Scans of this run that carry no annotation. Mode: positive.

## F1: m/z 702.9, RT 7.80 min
91.0 (18), 226.9 (25), 251.2 (22), 275.1 (12), 304.2 (25), 317.1 (8), 317.1 (5), 340.4 (9), 345.2 (21), 362.9 (24), 375.2 (17), 375.9 (3), 408.2 (11), 422.9 (25), 430.9 (100), 432.9 (23), 498.9 (20), 566.9 (36), 567.9 (4), 634.9 (21), 664.4 (23), 683.2 (18), 690.6 (30), 700.7 (22), 702.6 (19), 702.9 (24)

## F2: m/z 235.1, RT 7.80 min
124.4 (42), 125.5 (5), 155.0 (25), 197.9 (22), 234.8 (13), 235.1 (39), 235.1 (100)

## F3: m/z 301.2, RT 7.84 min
102.1 (10), 109.0 (7), 191.1 (15), 240.2 (11), 252.9 (15), 258.3 (24), 260.2 (2), 261.2 (9), 280.6 (10), 299.2 (20), 299.3 (12), 301.2 (100)

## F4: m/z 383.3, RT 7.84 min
136.0 (5), 153.6 (18), 186.4 (6), 228.8 (48), 301.2 (41), 313.2 (26), 317.0 (15), 321.3 (25), 325.9 (48), 359.2 (49), 359.3 (26), 381.3 (47), 381.3 (26), 383.2 (40), 383.3 (100)

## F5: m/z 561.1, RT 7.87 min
198.0 (14), 288.9 (16), 319.2 (6), 322.3 (11), 400.5 (21), 422.9 (15), 434.6 (14), 434.9 (17), 445.1 (9), 455.9 (10), 495.4 (18), 500.9 (18), 544.2 (12), 551.9 (18), 559.1 (86), 559.3 (5), 559.4 (20), 560.9 (12), 561.1 (100), 561.4 (16)

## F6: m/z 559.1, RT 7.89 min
108.7 (16), 114.4 (5), 162.1 (18), 201.0 (9), 216.9 (18), 221.2 (12), 240.9 (7), 243.0 (12), 243.9 (17), 276.2 (13), 288.9 (39), 309.2 (12), 315.2 (13), 343.1 (14), 347.3 (18), 352.9 (14), 364.2 (14), 387.9 (5), 420.9 (14), 430.9 (12), 439.0 (5), 440.4 (12), 529.3 (10), 551.8 (10), 554.8 (7), 559.1 (100), 559.4 (32), 559.4 (39)

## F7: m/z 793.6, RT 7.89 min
85.1 (29), 122.1 (29), 123.0 (33), 164.1 (41), 180.1 (37), 193.1 (23), 220.2 (36), 221.2 (31), 227.0 (30), 233.2 (23), 236.1 (35), 237.2 (34), 250.2 (71), 251.1 (22), 266.1 (23), 266.2 (78), 288.9 (23), 354.4 (30), 362.3 (43), 363.0 (25), 408.3 (100), 409.3 (50), 410.3 (28), 415.9 (26), 430.9 (23), 793.5 (30), 793.6 (33), 793.7 (25)

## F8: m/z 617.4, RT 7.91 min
103.3 (19), 111.0 (38), 129.0 (28), 168.4 (20), 236.1 (29), 251.2 (32), 266.0 (25), 280.1 (17), 290.2 (24), 301.2 (38), 307.1 (26), 408.5 (24), 409.3 (40), 428.0 (26), 478.8 (25), 485.4 (22), 501.3 (25), 529.0 (17), 534.9 (18), 554.3 (17), 571.4 (29), 571.4 (22), 572.4 (20), 614.7 (24), 615.5 (21), 617.0 (19), 617.4 (100), 617.5 (23)

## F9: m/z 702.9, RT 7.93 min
146.4 (38), 159.0 (70), 159.8 (16), 226.9 (29), 295.9 (46), 308.2 (29), 338.1 (35), 362.9 (34), 430.2 (40), 430.9 (100), 431.7 (10), 431.9 (29), 432.8 (24), 433.8 (17), 433.9 (17), 498.9 (28), 566.9 (26), 569.9 (38), 570.0 (26), 570.9 (20), 599.8 (21), 641.2 (23), 659.5 (34), 681.8 (40), 699.6 (53), 700.4 (33), 702.6 (48), 702.9 (17)

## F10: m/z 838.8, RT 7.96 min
159.0 (33), 210.1 (54), 227.0 (100), 296.9 (30), 362.9 (49), 365.1 (40), 424.0 (31), 430.9 (79), 434.8 (31), 437.2 (32), 442.8 (41), 498.9 (32), 566.9 (78), 567.9 (46), 568.9 (30), 579.9 (40), 587.6 (27), 631.1 (27), 634.8 (46), 634.9 (36), 635.9 (27), 702.9 (35), 703.9 (54), 745.8 (27), 770.9 (40), 771.9 (40), 835.3 (40), 838.7 (29)

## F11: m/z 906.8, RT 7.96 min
86.1 (34), 159.0 (88), 159.0 (14), 160.0 (26), 225.2 (35), 227.0 (100), 229.0 (26), 288.9 (34), 339.3 (29), 362.9 (26), 430.9 (17), 441.3 (23), 488.9 (20), 498.9 (19), 510.8 (21), 566.9 (26), 576.3 (23), 585.9 (20), 634.9 (22), 671.2 (19), 702.9 (82), 705.1 (14), 707.3 (21), 770.9 (66), 826.8 (39), 838.8 (15), 872.9 (37), 873.1 (26)

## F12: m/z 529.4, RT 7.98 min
133.1 (25), 171.9 (24), 217.0 (24), 226.9 (31), 226.9 (48), 236.6 (27), 252.2 (31), 314.9 (23), 321.9 (9), 327.7 (42), 337.1 (18), 363.9 (28), 395.2 (23), 404.9 (24), 434.4 (22), 472.8 (33), 496.9 (46), 513.1 (20), 525.8 (5), 526.4 (22), 527.3 (45), 529.3 (21), 529.4 (100), 529.4 (21), 529.5 (12)

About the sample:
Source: Homo sapiens
Acquired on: maXis
Preparation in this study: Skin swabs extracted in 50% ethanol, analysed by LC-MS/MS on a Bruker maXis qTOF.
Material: facial skin swab
Time: day 1
Data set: 3D molecular analysis of skin surface Time Course -man-Face. MS/MS Data
